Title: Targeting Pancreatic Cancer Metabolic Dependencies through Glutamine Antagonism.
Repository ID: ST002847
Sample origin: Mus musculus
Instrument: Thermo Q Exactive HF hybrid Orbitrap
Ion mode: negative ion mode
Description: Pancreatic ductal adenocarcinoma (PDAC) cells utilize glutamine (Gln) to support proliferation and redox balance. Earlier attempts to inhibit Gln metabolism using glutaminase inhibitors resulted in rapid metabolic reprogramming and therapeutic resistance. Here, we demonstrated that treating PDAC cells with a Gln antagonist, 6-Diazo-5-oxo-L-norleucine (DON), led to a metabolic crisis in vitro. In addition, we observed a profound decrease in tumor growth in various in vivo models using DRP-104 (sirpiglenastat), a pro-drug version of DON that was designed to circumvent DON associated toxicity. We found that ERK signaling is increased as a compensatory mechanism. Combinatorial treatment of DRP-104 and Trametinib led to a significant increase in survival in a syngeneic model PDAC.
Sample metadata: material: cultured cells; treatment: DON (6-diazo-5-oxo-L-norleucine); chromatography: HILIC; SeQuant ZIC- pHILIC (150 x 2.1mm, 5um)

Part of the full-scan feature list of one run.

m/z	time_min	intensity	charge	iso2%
91.0053	25.18	8.5e4	-	-
94.9627	25.18	6.4e4	-	-
224.9151	25.18	4.7e4	-	-
488.1277	25.18	3.9e4	-	-
122.0497	25.18	3.5e4	-	-
128.0339	25.18	3.3e4	-	-
122.0619	25.18	2.9e4	-	-
121.0282	25.22	3.9e4	-	-
100.0003	25.22	2.9e4	-	-
91.0367	25.24	7.7e4	-	-
94.9963	25.24	6.6e4	-	-
122.0364	25.29	6.0e4	-	-
101.0022	25.33	5.5e4	-	-
125.8986	25.42	9.6e4	-	-
93.0175	25.44	6.4e4	-	-
116.9333	25.46	5.0e4	-	-
156.9070	25.46	4.3e4	1	-
114.9350	25.49	1.5e5	-	-
91.0369	25.51	6.9e4	-	-
94.9630	25.51	6.9e4	-	-
94.9962	25.53	7.6e4	-	-
156.9074	25.53	4.2e4	-	-
157.1223	25.56	3.2e4	-	-
173.9566	25.58	2.8e4	-	-
116.9273	25.63	1.4e5	-	-
194.9053	25.63	4.8e4	-	-
232.9237	25.63	3.6e4	-	-
628.7686	25.63	2.7e4	-	-
408.8534	25.65	6.4e4	1	-
355.8716	25.65	5.2e4	-	-
375.8679	25.65	4.6e4	-	-
194.9047	25.68	4.6e4	-	-
139.0057	25.68	3.4e4	-	-
93.0177	25.70	7.2e4	-	-
456.8333	25.70	6.0e4	-	-
522.8044	25.70	3.2e4	-	-
135.9698	25.70	2.9e4	-	-
350.8694	25.72	1.7e5	-	-
284.8975	25.72	2.9e4	-	-
156.9076	25.72	2.8e4	-	-
